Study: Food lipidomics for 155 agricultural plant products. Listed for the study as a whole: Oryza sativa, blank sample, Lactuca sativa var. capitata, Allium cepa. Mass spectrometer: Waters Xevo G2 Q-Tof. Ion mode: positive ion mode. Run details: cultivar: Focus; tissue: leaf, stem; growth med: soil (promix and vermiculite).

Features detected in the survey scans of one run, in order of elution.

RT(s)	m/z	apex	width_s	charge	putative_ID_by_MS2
307	814.628	2.6e4	10	1	PC 38:2, C46H88NO8P [M+H]+
307	479.482	4.5e3	8	-
307	844.602	4.3e3	12	-
307	601.514	2.6e3	8	-
309	885.550	3.5e4	6	1
309	805.649	1.8e3	5	-
313	893.540	7.5e5	9	1
313	1340.314	1.9e3	4	2
314	892.533	9.9e4	7	-
315	937.532	5.1e3	6	-
315	570.442	3.8e3	8	-
315	939.535	1.9e3	7	1
315	571.456	1.5e3	9	-
317	844.683	1.8e4	5	1	C48H93NO10 [M+H]+
317	907.523	5.5e3	9	1
317	891.534	3.1e3	8	-
317	788.613	1.9e3	10	1
318	552.431	2.1e4	16	1
318	951.587	2.9e3	10	-
318	586.536	2.6e3	10	1
320	787.604	1.8e3	8	-
320	758.568	6.5e3	41	1	PC 34:2, C42H80NO8P [M+H]+
320	844.609	4.1e3	19	1
320	815.633	3.4e3	15	-
320	852.673	2.8e3	5	-
320	509.529	2.5e3	4	-
321	656.618	7.7e3	4	1
321	782.568	4.5e3	41	1
321	840.648	3.5e3	15	1
321	807.671	2.4e3	8	-
321	551.502	2.2e3	5	-
323	612.556	2.1e4	5	1	DG 34:1, C37H70O5 [M+NH4]+
323	595.529	2.7e3	8	-
323	313.275	2.4e3	8	-
323	339.287	2.3e3	5	-
324	577.518	3.4e3	8	1
326	535.429	1.1e4	10	1
326	749.620	9.6e3	5	1
326	564.497	5.9e3	6	-
326	784.661	5.6e3	6	1
326	826.677	5.2e3	6	1
326	554.440	2.1e3	17	-
327	630.592	1.1e4	8	1
327	545.508	7.0e3	6	1
327	1002.747	2.4e3	10	1
328	572.539	1.3e5	6	1
330	1465.076	7.3e3	5	-
330	1467.081	5.2e3	8	-
330	858.702	3.4e3	8	-
330	790.659	1.8e3	10	-
332	893.541	8.2e4	7	1
332	800.615	3.0e4	6	1	PE 40:2, C45H86NO8P [M+H]+
332	638.571	1.8e4	7	1	DG 36:2, C39H72O5 [M+NH4]+
332	784.586	1.8e3	26	-
332	858.627	1.7e3	25	-
333	892.531	7.9e3	6	-
336	640.623	1.3e4	6	1
336	670.635	1.7e3	5	1
336	665.589	1.6e3	8	-
336	593.595	2.6e3	4	-
336	859.626	1.9e3	10	1
338	828.667	7.7e3	6	1
338	859.642	1.8e3	7	1
339	854.685	2.6e4	6	1	C53H92NO7+
339	872.634	6.9e3	10	1
339	652.623	2.6e3	6	-
339	915.557	1.6e3	7	1
339	682.632	3.3e4	6	1	C42H83NO5 [M+H]+
339	907.592	1.9e3	4	-
341	978.751	4.2e3	7	1
343	587.559	2.2e3	3	-
344	872.716	1.6e4	5	1	C50H97NO10 [M+H]+
344	816.647	4.6e3	16	1
344	826.632	3.0e3	7	1
344	894.692	1.7e3	7	1
344	664.588	1.6e3	8	-
345	609.524	2.0e3	9	-
346	842.664	1.2e4	16	1	PC 40:2, C48H92NO8P [M+H]+
346	869.556	6.2e3	7	1
346	887.567	4.0e3	10	1
346	827.631	1.5e3	10	-
347	814.631	1.0e4	8	1	C46H89NO8P+
347	873.570	2.2e3	9	-
348	559.472	7.2e3	6	-
348	1026.782	2.7e3	6	1
349	1052.777	1.8e4	6	1
349	165.092	4.1e3	6	-
349	1026.767	3.5e3	8	1
349	873.619	2.5e3	9	-
349	1057.730	1.7e3	7	-
351	830.685	5.4e4	8	1	C51H92NO7+
351	684.649	4.6e4	6	1	C42H85NO5 [M+H]+
351	804.668	1.4e4	6	1	C49H90NO7+
351	395.366	5.8e3	10	1
351	872.642	5.3e3	12	1
351	654.637	4.4e3	6	1
351	401.294	2.7e3	9	-
352	517.296	1.2e4	8	1
352	901.539	2.4e3	7	-
352	868.681	2.2e3	7	1
354	666.638	3.6e4	7	1
354	604.527	6.3e3	9	-
354	529.460	5.4e3	9	-
354	696.649	3.9e3	8	-
354	799.641	1.9e3	11	-
356	856.700	3.2e4	7	1	C53H94NO7+
356	603.495	2.5e3	5	-
356	1159.536	1.7e3	16	1
358	559.472	8.1e3	7	1
358	658.625	6.6e3	5	-
358	592.527	6.1e3	7	-
359	600.571	5.9e4	9	1
359	782.642	4.8e3	10	1
361	828.647	7.1e4	8	1	PE 42:2, C47H90NO8P [M+H]+
361	818.685	1.4e4	8	-	C50H92NO7+
361	747.608	8.1e3	8	1
361	1002.775	7.1e3	6	1
361	820.699	2.5e3	8	1
364	871.572	1.1e6	7	1
364	872.660	1.1e4	9	-
364	872.473	1.0e4	14	-
364	561.490	4.6e3	8	-
364	593.276	1.7e3	13	1
365	668.655	3.7e4	8	1
365	648.609	5.7e3	7	-
367	844.700	2.7e3	10	-
368	569.433	5.8e3	16	-
368	568.424	4.3e3	8	-
371	832.700	8.8e4	7	1	Sitoindoside I, C51H90O7 [M+NH4]+
371	710.664	1.7e4	7	1
371	397.382	1.2e4	7	-
371	401.289	4.7e3	7	-
374	768.662	8.6e4	6	1	C53H86NO2+
374	766.648	2.3e4	11	1
374	859.535	1.0e4	8	1
374	870.692	8.6e3	15	1
374	900.746	3.7e3	6	1
374	151.076	2.1e3	6	-
376	842.661	7.2e3	8	1
376	858.714	6.1e3	11	1
376	409.441	4.2e3	8	1
378	1030.787	5.5e3	6	1
378	429.371	4.2e3	8	-
378	685.608	2.2e3	8	-
379	587.502	2.3e4	7	1	C38H67O4+
379	702.638	2.7e3	6	-
379	1031.809	2.0e3	8	-
380	712.677	1.2e4	6	1	C44H89NO5 [M+H]+
380	682.670	4.6e3	6	1
380	586.550	3.3e3	6	-
380	780.547	1.7e3	13	-
380	568.545	1.6e3	7	-
382	648.606	6.2e3	6	1
382	165.092	1.9e3	6	-
382	884.732	1.8e3	6	1
384	553.438	1.7e4	18	1
385	557.491	1.2e4	6	1
385	694.668	7.7e3	10	1
386	632.559	1.1e4	7	1
386	552.430	6.8e3	13	-
386	574.515	1.9e3	5	-
389	590.549	2.4e4	5	1
389	620.559	8.8e3	5	-
389	121.066	1.6e3	6	-
390	587.502	1.9e4	5	1	C38H67O4+
390	856.677	1.2e4	6	1	PE 44:2, C49H94NO8P [M+H]+
390	780.624	2.1e3	13	1
392	814.669	1.9e4	6	1
392	694.635	4.4e3	5	-
393	589.517	6.9e3	6	-
393	903.535	2.8e3	6	1
393	812.654	2.3e3	7	-
394	782.641	1.7e3	9	1
395	696.684	1.3e4	5	1
395	590.526	1.9e3	3	-
397	861.733	2.7e3	5	-
397	758.567	2.1e3	7	-
398	409.382	9.1e3	5	-
398	637.589	2.7e3	4	1
399	410.386	3.4e3	4	1
399	654.618	2.2e3	6	1
401	1462.972	1.7e3	7	-
402	758.572	1.9e3	5	1
403	850.615	2.7e3	4	-
406	468.513	4.8e4	7	1
406	451.486	3.4e4	7	1	C31H63O+
406	918.990	5.6e3	5	1
407	873.578	1.8e3	6	-
408	716.669	5.6e3	6	1
408	893.536	2.3e3	9	-
411	615.534	5.6e3	6	1
411	1464.984	4.8e3	5	1
411	1034.819	1.7e3	5	-
412	758.563	1.6e3	7	-
413	864.634	2.7e4	5	1
414	922.692	1.6e3	6	1
416	585.525	4.5e3	6	1
416	766.691	3.6e3	5	-
416	1447.985	1.6e3	4	-
417	767.701	1.8e3	2	-
